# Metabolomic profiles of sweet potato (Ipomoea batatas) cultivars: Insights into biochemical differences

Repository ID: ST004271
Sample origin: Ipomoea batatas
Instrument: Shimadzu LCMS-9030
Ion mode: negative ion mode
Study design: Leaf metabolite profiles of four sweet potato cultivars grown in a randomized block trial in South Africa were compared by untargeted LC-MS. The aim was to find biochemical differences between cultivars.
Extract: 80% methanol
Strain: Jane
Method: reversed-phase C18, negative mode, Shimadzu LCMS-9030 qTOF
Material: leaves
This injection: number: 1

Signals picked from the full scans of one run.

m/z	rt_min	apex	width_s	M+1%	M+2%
900.230	3.69	2.2e3	8	-	-
498.604	3.69	2.2e3	10	-	-
679.211	3.69	1.7e3	3	-	-
652.188	3.69	1.3e3	6	-	-
239.093	3.69	1.0e3	4	-	-
897.210	3.70	3.6e3	9	-	-
294.098	3.70	2.9e3	4	-	-
791.164	3.70	2.2e3	6	-	-
823.190	3.70	2.1e3	4	-	-
779.206	3.70	1.8e3	4	-	-
911.194	3.70	1.4e3	6	-	-
839.204	3.70	1.1e3	2	-	-
397.114	3.70	1.0e3	5	-	-
531.432	3.70	9.6e2	2	55	-
591.136	3.70	9.5e2	8	-	-
532.245	3.70	3.1e3	2	-	-
365.182	3.70	1.8e3	4	-	-
563.179	3.70	1.5e3	4	-	-
627.154	3.70	1.5e3	4	-	-
757.185	3.70	1.4e3	3	-	-
421.166	3.70	1.3e3	4	-	-
741.176	3.70	1.1e3	2	-	-
782.197	3.70	1.1e3	5	-	-
719.145	3.70	1.0e3	5	-	-
532.734	3.70	9.9e2	3	-	-
630.092	3.70	9.7e2	4	-	-
421.137	3.70	2.7e3	4	-	-
725.173	3.70	2.5e3	6	-	-
533.230	3.70	1.3e3	4	-	-
929.232	3.70	1.3e3	6	-	-
528.113	3.70	1.1e3	5	-	-
281.139	3.71	3.1e3	3	18	-
375.131	3.71	2.9e3	4	26	-
247.082	3.71	2.4e3	4	-	-
471.082	3.71	1.5e3	3	-	-
792.169	3.71	1.2e3	7	-	-
564.181	3.71	9.5e2	4	-	-
597.079	3.71	2.4e3	4	-	-
509.088	3.71	1.9e3	4	30	-
409.591	3.71	1.9e3	4	45	-
625.141	3.71	1.6e3	4	64	-
463.124	3.71	1.3e3	4	-	-
756.189	3.71	1.3e3	5	-	-
843.176	3.71	1.3e3	3	-	-
818.173	3.71	1.1e3	6	-	-
621.091	3.71	1.0e3	5	-	-
161.024	3.71	1.0e3	3	-	-
619.131	3.72	1.9e3	6	61	-
692.162	3.72	1.9e3	6	-	-
583.204	3.72	1.8e3	3	43	-
469.137	3.72	1.7e3	4	-	-
726.177	3.72	1.3e3	7	-	-
653.177	3.72	1.3e3	6	-	-
261.134	3.72	1.2e3	4	-	-
587.215	3.72	9.6e2	2	-	-
735.180	3.72	9.5e2	2	-	-
737.184	3.72	9.5e2	2	-	-
587.105	3.72	2.9e3	4	-	-
865.184	3.72	2.0e3	6	-	-
495.173	3.72	1.3e3	4	-	-
664.135	3.72	1.2e3	4	-	-
531.226	3.72	1.2e3	4	-	-
884.199	3.72	1.1e3	5	-	-
675.142	3.72	1.1e3	3	-	-
529.111	3.72	3.3e3	5	-	-
395.099	3.72	3.1e3	4	30	-
470.085	3.72	2.5e3	4	-	-
245.093	3.72	2.3e3	4	-	-
338.096	3.72	1.9e3	4	-	-
842.172	3.72	1.6e3	4	-	-
601.177	3.72	1.2e3	4	-	-
537.173	3.72	1.2e3	3	-	-
585.183	3.72	1.1e3	3	-	-
603.135	3.72	1.0e3	4	-	-
411.040	3.72	9.9e2	3	-	-
530.629	3.72	9.8e2	2	-	-
561.126	3.73	3.6e3	7	36	-
709.144	3.73	3.0e3	5	47	-
575.141	3.73	2.3e3	6	35	-
975.243	3.73	2.0e3	6	-	-
441.141	3.73	1.9e3	3	28	-
563.141	3.73	1.9e3	6	-	-
801.188	3.73	1.7e3	5	67	-
691.136	3.73	1.7e3	7	-	-
957.232	3.73	1.5e3	4	49	-
689.136	3.73	1.4e3	2	-	-
305.107	3.73	1.4e3	2	-	-
546.133	3.73	1.3e3	3	-	-
475.144	3.73	1.3e3	2	-	-
850.200	3.73	1.1e3	7	-	-
783.180	3.73	1.1e3	3	-	-
772.176	3.73	1.1e3	3	-	-
617.135	3.73	1.0e3	1	-	-
526.111	3.73	1.0e3	3	-	-
977.200	3.73	1.0e3	6	-	-
754.174	3.73	1.0e3	2	-	-
925.206	3.73	9.8e2	6	-	-
477.105	3.73	9.4e2	4	-	-
927.222	3.73	3.8e3	5	55	-
659.127	3.73	3.6e3	4	44	-
